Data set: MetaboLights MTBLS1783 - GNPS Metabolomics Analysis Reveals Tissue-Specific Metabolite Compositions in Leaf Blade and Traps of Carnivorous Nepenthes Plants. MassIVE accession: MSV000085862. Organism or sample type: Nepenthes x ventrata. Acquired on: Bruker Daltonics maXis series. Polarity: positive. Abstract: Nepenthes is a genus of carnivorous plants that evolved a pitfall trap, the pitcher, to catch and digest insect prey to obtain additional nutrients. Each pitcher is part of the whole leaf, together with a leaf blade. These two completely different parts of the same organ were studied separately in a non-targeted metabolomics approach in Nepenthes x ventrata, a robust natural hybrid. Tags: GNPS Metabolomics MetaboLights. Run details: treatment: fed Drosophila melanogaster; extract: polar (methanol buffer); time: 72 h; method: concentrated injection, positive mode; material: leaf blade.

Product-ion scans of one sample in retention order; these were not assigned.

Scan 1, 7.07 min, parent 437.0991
VS (above 60% of base peak) | 308.0576
S (25-60%) | 84.0427	216.0637	245.0262	309.0602
M (5-25%) | 108.0435	130.0610	135.0410	140.0772	161.0659	162.0555	177.0584	182.0541	184.0047	186.0595	190.0657	198.0274	204.0616	209.0409	219.0131	227.0715	229.0492	230.0811	231.0912	236.0355	236.0634	246.0286	246.0513	264.0775	291.0381	292.0432	374.0632	375.2623	421.0883	422.0776	437.1027

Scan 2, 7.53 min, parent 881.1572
VS (above 60% of base peak) | 153.0179
M (5-25%) | 123.0444	139.0401	154.0218	271.0594	295.0539	331.0453	409.0885	441.0808
W (below 5%) | 163.0413	166.0596	177.0533	191.0546	235.1074	247.0627	259.0643	260.0662	275.0513	276.0591	283.0629	287.0478	315.0512	332.0504	365.0700	391.0947	407.0882	419.0797	421.1057	433.0803	479.0580	561.1165	574.0786	579.1194	647.0611	772.1288	881.1702

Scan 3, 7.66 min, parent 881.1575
VS (above 60% of base peak) | 153.0190
S (25-60%) | 271.0614	441.0822
M (5-25%) | 123.0439	139.0555	147.0420	151.0360	154.0547	163.0386	171.0297	245.0433	247.0596	259.0626	264.8813	272.0622	284.0852	287.0588	288.0626	291.0463	292.0505	295.0616	296.0638	313.0750	323.0587	391.0783	392.0817	407.0728	409.0973	415.0757	421.0948	431.0806	468.0552	542.1095	559.1272	563.1191	595.1041

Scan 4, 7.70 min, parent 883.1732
VS (above 60% of base peak) | 153.0176
S (25-60%) | 271.0608
M (5-25%) | 123.0446	139.0362	154.0204	163.0376	244.0573	247.0613	272.0650	287.0525	296.0628	331.0412	409.0883	410.0821	411.0965	563.1390	564.1248	580.1135	883.1711
W (below 5%) | 142.8942	143.0311	249.0663	263.0552	270.0456	283.0557	289.0639	291.0870	295.0592	329.0726	421.0803	433.0961	442.0872	466.0791	501.0959	591.1188	592.1208

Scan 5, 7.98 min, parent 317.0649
VS (above 60% of base peak) | 153.0173	317.0676
S (25-60%) | 92.0247
M (5-25%) | 117.0676	122.0367	124.0166	131.1739	137.0312	145.0676	147.0685	151.0531	151.0731	152.0051	163.0406	166.0217	167.0717	173.0587	178.0513	179.0346	192.0423	203.0342	207.0670	217.0452	219.0266	228.0409	229.0467	230.0607	245.0424	246.0421	259.0602	274.0378	275.0480	285.0381	302.0410

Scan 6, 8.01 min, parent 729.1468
VS (above 60% of base peak) | 127.0382	153.0175
S (25-60%) | 247.0592
M (5-25%) | 111.0067	123.0434	135.0430	139.0372	153.0405	154.0206	163.0510	179.0372	245.0475	248.0663	259.0538	262.0790	271.0583	272.0625	273.0712	275.0604	283.0586	287.0566	289.0699	301.0697	315.0545	329.0707	407.0740	409.0941	419.0732	422.0912	441.0854	442.0791	444.1043	541.1087	559.1286	576.1346	579.1192

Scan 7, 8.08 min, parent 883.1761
VS (above 60% of base peak) | 153.0177
S (25-60%) | 271.0580
M (5-25%) | 123.0445	151.0373	154.0200	163.0759	179.0358	189.0533	195.7961	243.0618	247.0607	259.0590	261.0747	283.0598	287.0583	295.0701	303.0945	331.0389	332.0464	391.0648	393.1004	396.0762	409.0934	420.0679	421.0916	428.0971	441.0852	442.0752	444.1410	501.1071	523.1230	541.1168	562.1100	572.9176	711.1520	712.1433

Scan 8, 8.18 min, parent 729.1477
VS (above 60% of base peak) | 153.0179	271.0602
S (25-60%) | 127.0369	163.0388	247.0578
M (5-25%) | 97.0264	99.0426	123.0064	123.0429	128.0403	135.0430	139.0366	146.0353	151.0355	189.0532	191.0311	203.0304	205.0474	216.7910	257.0450	273.0779	275.0598	287.0524	288.0658	290.0738	303.0444	303.0798	315.0431	324.0626	349.0706	365.0547	403.0770	409.0870	427.1076	440.0847	541.1184

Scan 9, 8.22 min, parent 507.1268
VS (above 60% of base peak) | 345.0760
S (25-60%) | 317.0761	346.0751
M (5-25%) | 58.0379	153.0372	181.0418	285.1080	317.1427	507.1293
W (below 5%) | 127.0400	135.0429	377.0668

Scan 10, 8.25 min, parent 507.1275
VS (above 60% of base peak) | 317.0796	345.0749
S (25-60%) | 346.0799
M (5-25%) | 137.0219	153.0253	318.0800	347.0795	507.1286
W (below 5%) | 61.0268	85.0334	115.0754	153.9059	181.0591	204.0726	218.8254	235.0563	250.0556	263.0862	269.0426	283.8906	307.7338	318.1971	343.1062	471.2787

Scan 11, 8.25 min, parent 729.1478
VS (above 60% of base peak) | 153.0179
S (25-60%) | 123.0432	247.0596
M (5-25%) | 111.0095	111.8713	124.0444	127.0390	135.0426	151.0393	163.0378	179.0329	205.0731	229.0739	245.0426	248.0611	271.0595	271.7723	275.0830	287.0531	288.0600	289.0699	295.0575	301.0744	313.0686	395.0907	400.2277	407.0839	407.1894	409.0991	421.0827	444.1004	541.1191	559.1008	603.1024	604.1186	729.1500

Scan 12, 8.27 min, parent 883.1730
VS (above 60% of base peak) | 153.0192
S (25-60%) | 271.0603
M (5-25%) | 123.0431	123.0668	127.0387	139.0421	151.0366	154.0208	155.0253	173.0610	179.0364	247.0606	259.0626	265.0540	272.0589	283.0627	287.0505	288.0561	315.0475	325.0811	331.0422	393.1020	407.0755	409.0858	410.0849	411.1021	415.0730	421.0885	441.0851	442.0934	563.1191	713.0199	713.1474	883.1694
W (below 5%) | 124.0481	332.0462

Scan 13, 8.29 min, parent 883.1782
VS (above 60% of base peak) | 153.0177	271.0593
S (25-60%) | 123.0441
M (5-25%) | 125.0194	151.0383	153.0458	154.0267	179.0320	247.0599	249.0660	250.0743	259.0588	271.0880	272.0594	273.0712	283.0608	284.1640	287.0531	289.0760	295.0599	297.0762	303.0614	305.0905	332.0183	332.0490	393.1060	394.0994	409.0916	421.0953	422.0894	433.0935	434.0898	439.2084	441.0861	442.0861	713.1421

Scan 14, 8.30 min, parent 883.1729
VS (above 60% of base peak) | 153.0183
S (25-60%) | 123.0438	271.0598
M (5-25%) | 151.0382	154.0198	247.0626	287.0533	295.0576	331.0433	341.0616	391.0875	409.0904	417.0992	421.0985	441.0843	442.0879	563.1172	883.1667
W (below 5%) | 163.0399	260.0623	269.0430	272.0606	273.0697	283.0602	289.0703	297.1208	299.0535	300.0564	303.0459	313.0693	374.1888	397.0789	403.0817	522.3635	711.1326	881.1508

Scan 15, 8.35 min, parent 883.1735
VS (above 60% of base peak) | 153.0179
S (25-60%) | 123.0434	271.0600
M (5-25%) | 163.0388	179.0334	247.0603	272.0642	283.0604	287.0549	295.0591	331.0436	410.0959	421.0898	441.0822	442.0871	883.1730
W (below 5%) | 139.0374	151.0399	154.0217	155.0211	229.0507	248.0638	273.0795	275.0507	291.0481	296.0623	299.0555	303.0487	393.0966	394.1020	409.0958	417.0980	543.1267	591.1142	713.1521	714.1539

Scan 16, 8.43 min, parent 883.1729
VS (above 60% of base peak) | 153.0182	271.0607
S (25-60%) | 123.0445
M (5-25%) | 123.0600	139.0430	151.0387	152.0616	154.0239	163.0385	179.0335	180.0311	247.0590	272.0641	283.0598	287.0545	289.0692	295.0580	297.0751	301.0729	304.0515	331.0399	409.0975	410.0957	421.0826	440.9196	441.0812	442.0864	559.4623	713.1441
W (below 5%) | 105.0443	259.0572	273.0801	303.0860	443.0918	465.0841	883.1734

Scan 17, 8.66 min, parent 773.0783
VS (above 60% of base peak) | 627.0233
M (5-25%) | 247.0212	339.9796	358.9907	368.9951	369.9801	376.9940	382.9959	393.0937	415.0137	416.0308	428.0215	431.8659	487.0259	626.0195	626.8821	627.0869	628.0181	629.0140	737.0676	743.2591	773.0743

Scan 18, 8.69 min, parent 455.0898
VS (above 60% of base peak) | 139.0388
M (5-25%) | 53.9971	153.0188	163.0385	164.0823	165.1928	169.0456	223.0429	234.1912	298.2275	303.0908	308.0189	309.0428	310.0475	325.0042	455.0892

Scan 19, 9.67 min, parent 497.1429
VS (above 60% of base peak) | 139.0380
M (5-25%) | 84.8683	123.0448	140.0450	147.0442	174.8367	175.0390	189.0527	207.0684	220.0377	460.1852
W (below 5%) | 153.0167	160.1188	262.0540	384.9755	484.0395

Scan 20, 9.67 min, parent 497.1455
VS (above 60% of base peak) | 139.0395
M (5-25%) | 84.0447	91.0530	119.0499	123.0457	131.0469	140.0413	147.0417	166.0944	203.0720	207.0665	238.0634	273.0726	273.1059	332.0628	339.0771	365.1675	454.1676

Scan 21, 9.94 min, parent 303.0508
VS (above 60% of base peak) | 303.0483
M (5-25%) | 67.0192	68.9964	117.0699	123.0422	124.0496	138.0447	145.0654	151.9810	153.0175	154.0250	165.0167	173.0640	201.0522	211.0325	257.0441

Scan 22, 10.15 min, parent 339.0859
VS (above 60% of base peak) | 189.0527
M (5-25%) | 97.9436	105.0679	109.0254	115.0548	121.0627	143.0511	161.0640	171.0766	177.0550	180.9879	189.0156	189.0934	190.0570	191.0845	265.0797	303.2386	304.1499	306.0516	307.0496	321.0824	323.0993
W (below 5%) | 291.1065

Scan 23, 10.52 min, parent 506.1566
VS (above 60% of base peak) | 344.1030
S (25-60%) | 343.0999
M (5-25%) | 85.0260	123.0458	126.0553	151.0411	198.9485	240.0807	258.0554	265.0260	279.0782	326.0917	328.1110	329.0764	340.1161	345.0783	345.1080	346.1003	385.1243	387.0952	506.1538

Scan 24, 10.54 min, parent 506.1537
VS (above 60% of base peak) | 344.1031
S (25-60%) | 343.0986
M (5-25%) | 87.0056	131.0478	135.0432	163.0430	205.0518	316.1089	345.1046	399.0819
W (below 5%) | 107.0331	123.0451	153.0176	317.1103	347.1252	369.1093

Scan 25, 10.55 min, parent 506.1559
VS (above 60% of base peak) | 344.1037
S (25-60%) | 343.0972
M (5-25%) | 95.0483	149.0606	301.0891	316.1056	345.1074	346.1074	506.1599
W (below 5%) | 173.9720	217.0546	235.0594	239.0730	246.0655	281.0464	283.0941	287.0682	315.1198	343.1361	356.1065	379.2734

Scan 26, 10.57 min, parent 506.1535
VS (above 60% of base peak) | 344.1007
S (25-60%) | 343.0965
M (5-25%) | 109.0983	123.0463	137.0588	189.0577	239.0910	239.1692	298.0984	301.0876	308.1931	315.1050	329.0803	345.1072	472.1073
W (below 5%) | 97.0294	318.0388	318.1262	327.0834	329.1129	357.0936	369.1022	402.1002

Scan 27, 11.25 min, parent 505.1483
VS (above 60% of base peak) | 343.0981
S (25-60%) | 344.1000
M (5-25%) | 45.0465	73.0268	147.0834	287.1321	345.0760	505.1510
W (below 5%) | 124.0556	145.0490	181.1549	297.0935	300.0744	315.0954	316.9637	317.0828	318.0833	343.1612	343.2024

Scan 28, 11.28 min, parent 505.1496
VS (above 60% of base peak) | 343.0965
S (25-60%) | 344.1011
M (5-25%) | 151.0379	345.0756	345.1123
W (below 5%) | 105.0692	123.0423	131.0459	163.0425	178.0596	301.1574	314.9470	343.1815	343.6909	346.0693	348.1117	397.0753	401.0556	444.1183	445.0847	489.0697	489.1923

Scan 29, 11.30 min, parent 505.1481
VS (above 60% of base peak) | 343.0972
S (25-60%) | 344.1008
M (5-25%) | 268.1126	317.0850	344.1316	345.0775	505.1483
W (below 5%) | 81.0342	111.0421	137.0585	238.0512	249.2674	305.0731	315.1126	316.8234	321.1098	335.1282	343.0453	343.1643	399.1185	401.0749	418.7154	477.1207	487.1405

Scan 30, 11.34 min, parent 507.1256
VS (above 60% of base peak) | 345.0762
S (25-60%) | 317.0774	343.0993	344.1033	346.0737	507.1295
M (5-25%) | 165.0894	189.0867	190.0611	227.1806	239.0816	266.9736	285.0595	301.0877	301.2400	315.6894	317.2480	397.0634	505.1432

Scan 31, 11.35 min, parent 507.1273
VS (above 60% of base peak) | 345.0770
M (5-25%) | 85.0324	193.0483	195.8071	264.0518	300.9807	317.0803	318.0822	343.0946	346.0817	471.0602	507.1229
W (below 5%) | 151.0457	203.0841	276.2739	283.0610	300.1098	344.1060	344.2313	346.1207	347.0780	357.1438	420.1919	428.0909	469.0955	505.1444

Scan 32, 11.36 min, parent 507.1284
VS (above 60% of base peak) | 345.0766
M (5-25%) | 87.0421	107.0473	273.0778	300.0914	303.0455	313.2655	317.0817	318.0830	319.0868	330.1005	343.0978	344.0951	346.0792	507.1298
W (below 5%) | 127.0386	175.1490	194.9091	295.1030	335.0966	347.0796	416.0875	428.1008	455.0802	458.1488	505.1503

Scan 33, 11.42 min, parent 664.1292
VS (above 60% of base peak) | 488.0962
M (5-25%) | 145.0249	188.0847	259.0251	267.0884	269.0607	273.0405	279.1176	295.0848	347.2020	360.0129	388.9906	394.0650	448.0239	461.0983	479.0826	487.1013	489.1029	503.3419	513.0866

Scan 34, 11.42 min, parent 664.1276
VS (above 60% of base peak) | 488.0954
S (25-60%) | 489.1090
M (5-25%) | 119.0488	120.0858	153.0183	163.0375	197.0945	217.0425	229.0508	279.1143	313.1004	337.2826	353.1818	377.0585	404.1356	442.0926	460.1079	471.0734	487.9314	488.8262	490.1153	495.2750	634.1591	664.1182
W (below 5%) | 265.0871	374.0753

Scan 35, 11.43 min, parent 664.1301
VS (above 60% of base peak) | 488.0959
M (5-25%) | 67.9276	153.0138	177.0562	185.0397	188.0659	214.1003	270.1216	288.0541	289.0550	290.0956	294.0736	310.1079	319.1036	336.0802	341.0680	377.1070	487.1023	489.0904	490.1023	493.0930	502.1610	503.3305	515.0834	656.2015	664.1386

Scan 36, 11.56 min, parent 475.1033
VS (above 60% of base peak) | 295.0589	323.0545	475.1010
M (5-25%) | 123.0442	124.0456	135.0781	147.0487	164.9496	165.0897	167.0852	239.0733	241.0545	242.0568	251.0713	267.0644	268.0793	277.0525	280.0399	281.0452	281.0945	296.0657	297.0823	309.0753	324.0540	401.1041	447.1070	461.9283
W (below 5%) | 125.0667	225.0577	239.1140	250.0513	265.0491	278.0594	283.0289	283.0613	467.1812

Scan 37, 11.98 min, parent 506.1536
VS (above 60% of base peak) | 343.0963	344.1040
M (5-25%) | 123.0413	172.0808	200.0064	204.0739	233.1949	315.1006	316.0975	319.0908	345.1064	346.0734	360.0702	375.0844	385.1111	400.0870	489.0963	506.1519

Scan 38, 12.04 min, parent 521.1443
VS (above 60% of base peak) | 317.0828	359.0909
S (25-60%) | 331.0956	360.0959
M (5-25%) | 97.1001	137.1292	153.1149	163.0406	167.0697	170.0901	185.0587	185.0963	185.8178	274.0622	289.0865	306.0971	315.1064	316.0706	318.0828	331.1307	343.0919	357.1401	358.0843	361.1028	387.0848	446.1021	504.0624	521.1396
W (below 5%) | 377.0568	519.2294

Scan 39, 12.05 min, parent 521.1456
VS (above 60% of base peak) | 317.0790	359.0893
S (25-60%) | 318.0867	360.0980
M (5-25%) | 71.0472	85.0290	109.0270	158.0867	165.0525	235.0587	270.0464	271.0750	296.0916	301.0808	316.0928	331.0953	332.1078	361.1003	366.1977	377.0719	475.0738
W (below 5%) | 203.0867	286.0500

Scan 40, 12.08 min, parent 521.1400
VS (above 60% of base peak) | 317.0807	359.0908
M (5-25%) | 97.0279	163.0425	185.0607	218.8738	316.0708	318.0793	331.1014	360.0926	361.1000	435.1689	519.4100
W (below 5%) | 69.0323	144.0572	166.0609	197.0136	199.0733	235.0575	249.0940	289.0786	317.1336	318.1194	319.0930	324.7727	332.0934	333.1154	343.0819	359.1394	359.2294	360.4328	445.0938	447.0734	474.1559	521.1453
